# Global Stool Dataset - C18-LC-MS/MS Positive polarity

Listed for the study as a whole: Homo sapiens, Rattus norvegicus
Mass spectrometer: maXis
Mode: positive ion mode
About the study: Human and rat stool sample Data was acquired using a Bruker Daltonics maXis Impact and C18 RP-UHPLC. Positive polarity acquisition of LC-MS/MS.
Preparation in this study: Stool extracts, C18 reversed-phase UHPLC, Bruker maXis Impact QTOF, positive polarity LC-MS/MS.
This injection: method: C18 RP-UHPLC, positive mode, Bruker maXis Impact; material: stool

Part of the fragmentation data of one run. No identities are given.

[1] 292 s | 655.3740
(133.0851 43%) (137.0592 13%) (155.0702 10%) (168.1003 10%) (177.1124 11%)
(180.0993 24%) (181.1047 10%) (217.1060 11%) (243.1198 14%) (261.1325 14%)
(287.1408 11%) (295.1653 10%) (305.1529 17%) (331.1746 14%) (349.1821 11%)
(437.2357 15%) (481.2585 13%) (525.2789 11%) (652.3433 100%) (652.8400 68%)
(653.3463 57%) (653.8481 16%)

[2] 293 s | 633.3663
(133.0854 10%) (177.1110 5%) (180.1017 4%) (287.1497 4%) (343.1646 100%)
(344.1674 21%) (467.2405 3%) (510.2230 4%) (511.2297 5%) (630.3276 3%)
(630.8345 4%) (631.3317 3%)

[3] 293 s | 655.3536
(133.0855 10%) (136.0773 6%) (155.0700 7%) (177.1115 9%) (180.1021 10%)
(199.0944 5%) (217.1006 4%) (261.1297 4%) (303.1667 5%) (305.1567 11%)
(349.1835 6%) (393.2094 7%) (437.2339 12%) (438.2320 4%) (481.2636 10%)
(505.2629 4%) (525.2870 4%) (652.3389 31%) (652.8428 21%) (653.3448 20%)
(653.8523 7%) (655.3513 100%)

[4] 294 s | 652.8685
(113.0590 24%) (133.0856 70%) (137.0590 23%) (144.0765 39%) (155.0698 43%)
(166.0882 23%) (177.1126 42%) (180.1008 100%) (261.1301 49%) (293.1805 24%)
(297.1178 23%) (305.1582 51%) (325.1110 28%) (331.1711 24%) (349.1795 65%)
(393.2063 71%) (394.2111 27%) (437.2350 56%) (438.2354 34%) (481.2598 62%)
(525.2874 47%) (630.3329 27%)

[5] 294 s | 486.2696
(110.0701 15%) (129.1008 6%) (164.0795 14%) (166.0865 13%) (168.1002 8%)
(178.0952 18%) (180.1010 29%) (181.1070 9%) (182.0924 49%) (184.1077 11%)
(196.1075 86%) (197.1097 13%) (275.1741 7%) (298.1151 7%) (301.1535 11%)
(305.1538 8%) (343.1735 9%) (345.1444 10%) (361.1860 100%) (362.1888 20%)
(484.2795 8%) (486.2700 15%)

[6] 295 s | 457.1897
(108.0798 7%) (122.0974 11%) (126.0906 6%) (148.0762 3%) (150.0900 15%)
(165.0118 6%) (166.0858 100%) (167.0261 8%) (167.0905 17%) (168.1017 13%)
(180.1021 7%) (275.1743 7%) (291.1651 5%) (314.0965 4%) (414.3031 6%)
(457.1891 18%)

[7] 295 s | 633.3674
(133.0854 6%) (177.1104 4%) (180.1004 4%) (343.1641 88%) (344.1717 100%)
(468.2440 3%) (469.2551 28%) (510.2187 3%) (512.2355 15%)

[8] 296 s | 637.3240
(343.1652 43%) (344.1735 100%) (345.1756 22%) (469.2560 15%) (470.2597 5%)
(512.2380 11%) (513.2400 4%) (637.3228 30%)

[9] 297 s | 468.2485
(110.0714 4%) (156.0765 7%) (271.1433 7%) (285.1590 7%) (343.1641 20%)
(344.1721 100%) (345.1750 24%) (346.1780 3%) (468.2469 13%)

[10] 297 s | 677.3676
(133.0853 14%) (137.0581 5%) (177.1110 4%) (180.1008 9%) (199.0966 4%)
(217.1040 7%) (261.1286 5%) (305.1532 6%) (306.1629 3%) (343.1636 4%)
(349.1837 10%) (375.2082 3%) (393.2040 5%) (437.2352 6%) (481.2584 6%)
(525.2827 5%) (569.3099 5%) (674.3533 22%) (674.8546 23%) (675.3538 14%)
(675.8635 6%) (677.3627 100%)

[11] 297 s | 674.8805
(133.0849 100%) (134.0883 40%) (155.0708 32%) (177.1115 32%) (180.1006 76%)
(221.1328 27%) (261.1297 37%) (287.1480 30%) (305.1556 40%) (325.1031 26%)
(331.1715 31%) (349.1823 73%) (350.1821 27%) (373.1830 27%) (393.2105 56%)
(394.2122 29%) (437.2359 59%) (438.2434 28%) (481.2607 57%) (482.2620 27%)
(525.2896 39%) (673.3053 30%)

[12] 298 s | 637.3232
(343.1654 35%) (344.1729 100%) (345.1754 19%) (469.2560 13%) (470.2589 5%)
(512.2381 10%) (637.3224 27%)

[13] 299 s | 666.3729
(133.0848 36%) (144.0766 26%) (155.0702 45%) (166.0861 31%) (167.0960 28%)
(177.1125 29%) (180.1006 100%) (181.1083 25%) (182.0801 33%) (205.0848 57%)
(206.1176 28%) (243.1255 38%) (262.1429 30%) (305.1857 31%) (374.1423 25%)
(375.1982 30%) (393.2106 39%) (437.2312 40%) (481.2631 40%) (525.2853 36%)
(569.3067 27%) (666.3726 29%)

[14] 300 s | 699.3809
(133.0858 16%) (137.0572 3%) (166.0856 3%) (177.1127 6%) (180.1012 9%)
(217.1044 3%) (261.1328 5%) (287.1456 4%) (305.1565 6%) (349.1813 3%)
(350.1710 3%) (393.2073 6%) (437.2344 5%) (438.2381 2%) (481.2596 7%)
(525.2838 4%) (569.3118 4%) (696.3688 19%) (696.8683 19%) (697.3688 10%)
(697.8714 6%) (699.3771 100%)

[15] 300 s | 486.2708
(110.0702 5%) (126.0890 4%) (178.0978 3%) (180.1011 9%) (182.0912 8%)
(196.1078 18%) (343.1750 8%) (345.1417 4%) (346.1482 3%) (359.1938 11%)
(360.1984 4%) (361.1861 100%) (362.1906 23%) (363.1952 6%) (484.2825 3%)
(486.2703 27%)

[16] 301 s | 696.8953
(133.0851 100%) (155.0689 15%) (166.0882 18%) (177.1117 38%) (180.0998 48%)
(182.0810 20%) (195.1224 14%) (219.1209 15%) (235.1194 14%) (261.1285 20%)
(287.1483 16%) (305.1554 18%) (319.1643 16%) (349.1812 51%) (375.1905 23%)
(393.2100 72%) (437.2365 42%) (481.2619 38%) (482.2671 19%) (525.2867 34%)
(569.3101 24%) (694.3349 22%)

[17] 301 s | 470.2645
(110.0715 5%) (126.0915 3%) (152.0689 6%) (156.0758 7%) (166.0855 21%)
(180.1021 8%) (272.1486 4%) (285.1596 12%) (303.1710 4%) (327.1716 4%)
(344.1722 25%) (345.1807 100%) (346.1835 24%) (470.2645 44%)

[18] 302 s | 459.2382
(126.0911 9%) (129.1022 8%) (135.0806 7%) (141.0902 7%) (147.0399 7%)
(147.1091 9%) (166.0851 17%) (168.0993 18%) (175.0870 10%) (180.1010 31%)
(202.0936 11%) (223.1245 7%) (241.1210 8%) (278.1275 8%) (289.1524 11%)
(293.1854 8%) (334.1465 9%) (336.1282 9%) (344.1695 12%) (396.2906 8%)
(414.2998 100%) (415.3054 41%)

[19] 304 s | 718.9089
(133.0853 100%) (155.0704 20%) (177.1117 54%) (180.1019 20%) (195.1211 18%)
(217.1028 19%) (247.1424 16%) (257.1315 16%) (261.1294 18%) (287.1503 17%)
(303.1745 16%) (305.1554 37%) (327.2028 17%) (349.1819 41%) (393.2084 22%)
(419.2251 16%) (437.2370 36%) (472.2102 24%) (481.2615 33%) (525.2893 55%)
(569.3142 23%) (613.3338 19%)

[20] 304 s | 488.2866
(110.0712 7%) (168.1014 4%) (178.0980 29%) (179.0997 3%) (180.1015 7%)
(184.1077 7%) (196.1079 100%) (197.1101 10%) (488.2867 18%)

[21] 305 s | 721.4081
(111.0435 14%) (113.0598 14%) (133.0857 100%) (136.0758 12%) (155.0686 18%)
(168.1009 23%) (175.0970 16%) (177.1113 73%) (178.1150 13%) (180.1001 38%)
(239.1468 13%) (261.1273 16%) (287.1460 17%) (331.1753 13%) (375.2028 16%)
(419.2244 14%) (472.2069 25%) (481.2646 14%) (525.2896 15%) (718.3787 57%)
(718.8851 40%) (719.3868 26%)

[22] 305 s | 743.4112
(111.0420 4%) (133.0860 12%) (168.0990 4%) (177.1114 6%) (180.1017 11%)
(253.1286 4%) (261.1267 3%) (287.1451 3%) (305.1572 5%) (349.1837 6%)
(393.2112 6%) (437.2363 4%) (438.2333 3%) (481.2589 7%) (525.2892 6%)
(526.2845 3%) (569.3115 3%) (697.3591 3%) (740.3917 21%) (740.8936 13%)
(741.3964 15%) (743.4044 100%)

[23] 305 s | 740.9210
(111.0455 17%) (131.0668 18%) (133.0859 100%) (134.0863 20%) (155.0701 17%)
(166.0888 25%) (173.0815 17%) (177.1101 44%) (180.1018 66%) (217.0982 24%)
(261.1302 27%) (287.1470 22%) (305.1553 28%) (347.1620 16%) (349.1858 36%)
(375.1964 22%) (393.2089 57%) (419.2225 18%) (437.2339 32%) (481.2628 46%)
(525.2912 30%) (569.3165 27%)

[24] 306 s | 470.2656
(126.0911 4%) (166.0860 9%) (180.1016 5%) (285.1599 4%) (344.1730 7%)
(345.1812 100%) (346.1837 19%) (470.2652 44%)

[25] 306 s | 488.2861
(110.0700 6%) (166.0856 4%) (168.1028 4%) (178.0969 33%) (179.0997 5%)
(180.1018 10%) (184.1083 9%) (196.1077 100%) (197.1105 11%) (273.1178 3%)
(345.1416 7%) (361.1850 7%) (474.3549 4%) (488.2855 21%)

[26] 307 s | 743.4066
(133.0864 16%) (137.0614 7%) (155.0689 5%) (177.1117 12%) (180.1011 14%)
(181.1036 5%) (199.0962 4%) (239.1461 5%) (283.1685 4%) (287.1451 5%)
(305.1563 7%) (349.1844 4%) (393.2115 4%) (437.2316 7%) (481.2625 9%)
(525.2860 14%) (569.3129 5%) (740.3950 17%) (740.8940 17%) (741.3947 10%)
(741.9011 7%) (743.4026 100%)

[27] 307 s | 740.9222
(131.0721 19%) (133.0854 99%) (137.0594 19%) (155.0703 25%) (177.1106 71%)
(180.1008 100%) (219.1200 19%) (221.1339 34%) (261.1337 17%) (287.1491 23%)
(303.1661 20%) (305.1812 17%) (349.1821 18%) (375.2018 26%) (376.1997 18%)
(393.2076 25%) (405.1092 20%) (437.2370 26%) (481.2599 23%) (525.2853 31%)
(551.2988 17%) (569.3153 27%)

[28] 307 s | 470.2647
(126.0906 4%) (166.0855 10%) (180.1013 6%) (272.1508 3%) (285.1594 6%)
(344.1717 7%) (345.1806 100%) (346.1837 16%) (470.2646 42%)

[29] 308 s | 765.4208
(131.0703 5%) (133.0844 21%) (137.0597 6%) (155.0696 4%) (177.1098 9%)
(180.1006 9%) (217.1051 5%) (261.1288 5%) (305.1586 6%) (349.1796 5%)
(393.2041 4%) (437.2336 7%) (481.2645 5%) (525.2869 8%) (607.2735 5%)
(613.3406 4%) (657.3622 4%) (762.4077 21%) (762.9102 16%) (763.4149 11%)
(763.9071 9%) (765.4163 100%)

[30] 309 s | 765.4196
(133.0854 17%) (137.0610 4%) (177.1111 9%) (180.1006 17%) (199.0982 4%)
(261.1362 5%) (293.1831 4%) (331.1725 5%) (349.1825 5%) (389.1699 4%)
(393.2091 7%) (437.2348 5%) (481.2586 7%) (525.2875 9%) (569.3097 8%)
(607.2703 4%) (613.3366 5%) (762.4030 12%) (762.9084 13%) (763.4140 7%)
(763.9091 7%) (765.4157 100%)

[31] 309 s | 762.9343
(113.0588 21%) (133.0854 100%) (157.0936 24%) (168.0999 39%) (177.1113 74%)
(180.1001 72%) (217.0986 21%) (243.1285 25%) (259.1182 22%) (305.1586 31%)
(349.1827 41%) (393.2105 50%) (419.2255 25%) (420.2292 21%) (437.2384 43%)
(463.2487 19%) (481.2616 50%) (525.2870 41%) (526.2881 38%) (569.3112 37%)
(593.3318 27%) (607.2848 23%)

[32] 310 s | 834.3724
(180.1018 100%) (181.1051 14%) (303.1721 4%) (305.1852 17%) (530.1930 12%)
(831.4530 4%) (831.9562 5%)

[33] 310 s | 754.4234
(109.0669 31%) (133.0855 88%) (134.0893 31%) (162.0842 32%) (166.0860 38%)
(167.0667 37%) (175.1042 31%) (177.1130 74%) (180.1012 100%) (249.1448 33%)
(287.1441 31%) (305.1885 34%) (393.2133 42%) (420.2288 33%) (437.2364 78%)
(438.2376 37%) (443.3105 30%) (481.2582 49%) (525.2857 40%) (569.3126 60%)
(613.3339 30%) (657.3632 34%)

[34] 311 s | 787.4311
(125.0577 3%) (133.0850 13%) (157.0938 3%) (177.1120 9%) (180.1014 9%)
(261.1568 3%) (301.1516 3%) (305.1566 5%) (349.1818 5%) (393.2089 3%)
(437.2373 6%) (470.2635 3%) (481.2578 7%) (525.2881 8%) (532.3350 3%)
(569.3041 7%) (613.3428 4%) (784.4170 17%) (784.9199 14%) (785.4224 6%)
(785.9194 4%) (787.4274 100%)

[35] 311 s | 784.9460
(126.0913 35%) (129.1038 26%) (133.0852 100%) (155.0692 48%) (166.0858 33%)
(177.1106 59%) (180.0996 78%) (195.1220 26%) (220.1256 30%) (239.1456 26%)
(243.1229 42%) (265.1628 31%) (305.1557 54%) (349.1844 73%) (393.2068 82%)
(437.2394 32%) (481.2611 71%) (482.2653 28%) (525.2833 45%) (526.2945 25%)
(551.2936 25%) (569.3143 29%)

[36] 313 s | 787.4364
(129.1026 6%) (133.0865 27%) (143.0733 6%) (163.0783 6%) (166.0852 7%)
(177.1125 23%) (180.1000 10%) (181.1037 7%) (327.2039 10%) (349.1823 11%)
(393.2059 8%) (418.2069 6%) (421.2324 6%) (433.1980 8%) (437.2362 8%)
(481.2662 6%) (569.3049 9%) (613.3270 7%) (784.4144 19%) (784.9187 11%)
(785.4209 17%) (787.4292 100%)

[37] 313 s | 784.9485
(133.0851 97%) (134.0876 32%) (137.0570 28%) (149.0604 26%) (155.0699 33%)
(175.0959 39%) (177.1120 100%) (180.0996 70%) (199.0976 27%) (239.1467 30%)
(243.1205 35%) (263.1042 30%) (303.1693 35%) (305.1554 28%) (327.1962 37%)
(437.2306 35%) (455.1895 26%) (463.2485 25%) (481.2639 38%) (525.2858 38%)
(569.3084 33%) (660.2485 27%)

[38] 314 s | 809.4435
(133.0854 28%) (137.0581 8%) (155.0676 10%) (177.1122 10%) (180.1020 14%)
(221.1367 6%) (305.1594 10%) (343.1699 7%) (347.1545 7%) (349.1851 7%)
(437.2350 7%) (468.2471 6%) (470.2614 7%) (481.2591 14%) (525.2868 10%)
(569.3118 8%) (613.3446 9%) (657.3696 6%) (806.4309 20%) (806.9343 19%)
(807.4304 6%) (809.4414 100%)

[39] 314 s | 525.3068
(107.0833 19%) (126.0901 19%) (133.0651 17%) (133.0867 71%) (134.0939 18%)
(137.0581 23%) (151.0369 18%) (159.1145 19%) (162.0903 25%) (166.0885 21%)
(177.1097 46%) (180.1016 100%) (181.1030 19%) (193.1277 18%) (238.1090 18%)
(326.1449 25%) (357.1806 40%) (358.1819 21%) (402.2038 24%) (523.2469 18%)
(523.3415 21%) (525.3048 18%)

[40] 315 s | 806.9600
(133.0857 100%) (134.0911 31%) (155.0700 53%) (176.0958 27%) (177.0538 30%)
(177.1117 73%) (180.1019 53%) (195.1196 30%) (221.1355 51%) (243.1184 31%)
(244.1243 39%) (261.1277 31%) (393.2122 36%) (394.2139 29%) (437.2328 78%)
(472.2357 27%) (481.2619 64%) (486.7160 32%) (494.2293 28%) (525.2869 47%)
(613.3448 48%) (701.3870 28%)

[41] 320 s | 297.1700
(110.0603 16%) (120.0809 7%) (124.0758 16%) (125.0824 6%) (126.0909 17%)
(136.0753 23%) (164.0700 24%) (166.0852 12%) (180.1013 13%) (197.1074 7%)
(211.1225 49%) (212.1295 22%) (224.1307 8%) (225.1379 24%) (239.1560 7%)
(269.1271 26%) (270.1346 17%) (271.1431 22%) (283.1428 19%) (284.1497 7%)
(285.1594 100%) (286.1621 17%)

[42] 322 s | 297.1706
(110.0615 10%) (124.0756 14%) (125.0823 10%) (126.0916 17%) (136.0758 22%)
(152.0708 12%) (164.0702 26%) (166.0860 20%) (180.1021 14%) (197.1055 9%)
(211.1225 37%) (212.1293 29%) (213.1376 13%) (225.1384 48%) (226.1453 11%)
(269.1278 26%) (270.1353 18%) (271.1453 20%) (272.1508 16%) (283.1430 19%)
(285.1596 100%) (286.1628 20%)

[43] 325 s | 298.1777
(108.0799 13%) (122.0960 12%) (124.0752 17%) (126.0904 34%) (152.0705 26%)
(160.0745 13%) (166.0862 69%) (178.0871 29%) (180.1019 34%) (198.1156 14%)
(211.1219 35%) (212.1290 29%) (213.1375 50%) (225.1382 41%) (226.1454 19%)
(227.1529 15%) (269.1245 13%) (270.1358 13%) (271.1430 12%) (272.1497 36%)
(285.1593 100%) (286.1636 20%)

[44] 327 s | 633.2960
(115.0735 30%) (126.0913 33%) (136.0806 27%) (166.0859 33%) (168.1023 29%)
(180.1020 100%) (222.1129 28%) (325.1136 33%) (343.1630 33%) (344.1718 48%)
(345.1396 37%) (345.1875 34%) (383.1273 33%) (401.1387 86%) (466.2296 53%)
(467.2401 28%) (506.1944 31%) (508.2124 64%) (509.2157 35%) (510.2207 28%)
(526.2157 30%) (633.2964 59%)

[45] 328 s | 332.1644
(110.0696 4%) (119.0853 5%) (121.0645 4%) (136.0764 4%) (152.1125 4%)
(155.1033 6%) (156.1099 5%) (173.1285 5%) (174.0574 4%) (180.0978 7%)
(198.1533 6%) (211.0748 6%) (225.0963 4%) (229.1012 4%) (232.1113 100%)
(233.1152 16%) (234.1150 6%) (246.0370 4%) (248.0293 4%) (249.0305 4%)
(256.1344 4%) (332.1623 34%)

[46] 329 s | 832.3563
(180.1013 100%) (181.1050 11%) (303.1694 35%) (304.1731 6%) (305.1852 10%)
(403.0924 9%) (528.1785 8%) (530.1949 11%)

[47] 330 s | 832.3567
(124.0764 6%) (180.1011 100%) (181.1042 13%) (303.1698 61%) (304.1737 9%)
(305.1870 5%) (403.0940 7%) (528.1771 5%) (530.1938 10%)

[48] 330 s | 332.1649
(121.0883 9%) (126.0956 8%) (126.1285 11%) (136.0735 9%) (137.0993 8%)
(143.0842 13%) (147.0894 10%) (151.0381 9%) (155.1084 13%) (160.0761 11%)
(166.0868 10%) (172.0831 13%) (180.1018 14%) (189.1336 9%) (193.0900 18%)
(211.0758 21%) (212.0683 9%) (232.1116 100%) (233.1142 24%) (253.0860 14%)
(299.1328 9%) (332.1631 77%)

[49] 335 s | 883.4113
(180.1007 54%) (267.1670 18%) (293.1866 12%) (303.1701 23%) (305.1860 15%)
(315.1316 19%) (323.0900 100%) (324.0927 25%) (345.1450 17%) (411.1871 16%)
(417.1945 17%) (422.1663 14%) (439.1854 67%) (440.1880 35%) (461.2510 22%)
(479.2620 22%) (493.1984 17%) (589.2490 30%) (590.2526 21%) (617.2463 95%)
(618.2505 49%) (883.4067 21%)

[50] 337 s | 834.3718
(180.1014 100%) (181.1048 9%) (303.1692 13%) (304.1739 3%) (305.1855 14%)
(530.1936 17%) (531.1977 5%)

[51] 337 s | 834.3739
(180.1019 100%) (181.1043 10%) (303.1684 6%) (305.1858 9%) (530.1953 16%)
(531.1977 4%)

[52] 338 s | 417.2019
(126.0908 16%) (166.0853 10%) (168.1032 10%) (176.1064 6%) (180.1015 84%)
(181.1053 15%) (218.0811 11%) (219.0862 8%) (232.0962 34%) (233.0973 8%)
(238.0174 14%) (246.1105 6%) (264.1235 7%) (274.1090 9%) (292.1171 100%)
(293.1216 18%) (294.1295 7%) (295.1433 12%) (344.1671 6%) (405.1105 6%)
(414.3336 7%) (417.2027 9%)

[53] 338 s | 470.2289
(116.0737 4%) (145.0993 5%) (166.0852 5%) (168.0695 4%) (168.1004 6%)
(171.1153 4%) (177.0558 4%) (180.1011 13%) (183.1159 6%) (199.1432 4%)
(201.1230 4%) (204.1183 4%) (253.1342 4%) (258.1156 4%) (273.1237 5%)
(301.1526 6%) (343.1667 4%) (345.1431 100%) (346.1461 20%) (347.1536 7%)
(467.2352 4%) (468.2433 6%)

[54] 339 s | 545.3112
(120.0791 17%) (162.0929 12%) (166.0853 13%) (168.1020 20%) (180.1009 78%)
(181.1033 14%) (271.1425 31%) (272.1513 15%) (274.1268 12%) (287.1339 16%)
(297.1595 38%) (298.1644 29%) (299.1662 14%) (301.1587 14%) (343.1670 13%)
(344.1721 16%) (406.2103 15%) (419.2190 28%) (420.2297 32%) (421.2330 100%)
(422.2397 54%) (545.3161 19%)

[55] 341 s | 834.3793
(180.1031 100%) (181.1058 11%) (305.1862 10%) (530.1972 14%) (531.2012 4%)

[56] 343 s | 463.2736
(99.0444 55%) (133.1010 48%) (145.1044 56%) (147.1180 58%) (157.1002 43%)
(159.1186 40%) (165.0935 40%) (171.1180 48%) (180.1021 100%) (181.1041 52%)
(197.1353 42%) (199.1493 46%) (213.1292 38%) (227.1451 63%) (229.1211 43%)
(239.1456 42%) (253.1249 41%) (391.2359 38%) (395.2603 39%) (413.2707 61%)
(444.3152 74%) (445.2624 40%)

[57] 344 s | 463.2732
(109.1005 41%) (119.0847 38%) (145.1018 42%) (157.1025 60%) (159.1174 40%)
(161.1336 47%) (169.1047 42%) (173.1337 40%) (177.1268 38%) (180.1028 100%)
(181.1075 38%) (187.1114 39%) (191.1040 39%) (192.1070 41%) (202.0843 41%)
(213.1269 67%) (215.1437 52%) (235.1330 72%) (251.1438 40%) (285.1871 43%)
(311.1997 39%) (427.2519 37%)

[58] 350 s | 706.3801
(168.1015 2%) (180.1006 7%) (277.1187 2%) (289.1173 8%) (303.1698 3%)
(343.1648 5%) (344.1707 2%) (379.1685 2%) (396.1906 3%) (421.1660 2%)
(439.1871 7%) (440.1907 3%) (454.1942 2%) (455.2050 2%) (456.2121 4%)
(507.2623 2%) (508.2544 3%) (580.2806 4%) (581.2937 19%) (582.2956 6%)
(704.3596 5%) (706.3797 100%)

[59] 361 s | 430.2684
(126.0905 8%) (138.1308 9%) (139.1095 9%) (140.1061 13%) (150.0908 8%)
(161.1294 8%) (162.1270 14%) (163.1110 8%) (167.0926 8%) (168.1029 28%)
(171.1145 8%) (180.1019 25%) (242.1209 21%) (245.1263 10%) (273.2200 11%)
(299.1528 8%) (304.1199 8%) (305.1844 12%) (309.1177 8%) (316.1609 12%)
(414.3346 100%) (415.3332 14%)

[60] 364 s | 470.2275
(130.0647 6%) (148.1205 6%) (161.1292 9%) (168.1015 13%) (180.0679 8%)
(180.1003 21%) (185.1338 9%) (213.1741 6%) (218.1196 6%) (253.1948 7%)
(255.2066 6%) (271.2034 6%) (273.1588 7%) (274.1607 7%) (283.2423 9%)
(284.1304 8%) (301.1549 100%) (302.1596 31%) (345.1841 9%) (379.3056 7%)
(380.3030 6%) (452.2525 6%)

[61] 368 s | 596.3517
(126.0915 12%) (166.0863 15%) (168.0988 13%) (180.1011 36%) (257.1282 14%)
(289.1568 13%) (300.1440 13%) (301.1516 31%) (303.1680 13%) (343.1663 28%)
(344.1711 35%) (345.1801 82%) (346.1838 13%) (466.2293 13%) (467.2372 36%)
(468.2418 86%) (469.2484 48%) (470.2634 100%) (471.2691 41%) (593.3313 47%)
(594.3331 33%) (596.3536 24%)

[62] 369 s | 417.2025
(124.0392 5%) (126.0907 14%) (130.0630 5%) (132.0801 6%) (134.0981 5%)
(168.1011 5%) (176.1057 7%) (180.0998 10%) (186.0924 7%) (218.0808 8%)
(232.0969 41%) (233.0978 7%) (240.0986 5%) (264.1264 7%) (274.1038 6%)
(292.1180 100%) (293.1203 14%) (295.1454 10%) (343.1596 6%) (344.1684 5%)
(345.1786 7%) (417.1993 16%)

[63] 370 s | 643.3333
(136.1123 19%) (138.0912 16%) (150.0913 32%) (164.0680 16%) (166.0854 30%)
(168.1039 17%) (180.1013 100%) (206.0809 21%) (210.1069 15%) (273.1605 17%)
(275.1781 18%) (289.1178 17%) (291.1696 31%) (293.1836 27%) (303.1708 47%)
(304.1742 22%) (314.1409 19%) (331.1688 18%) (400.2256 20%) (500.2357 42%)
(516.2310 19%) (518.2558 20%)
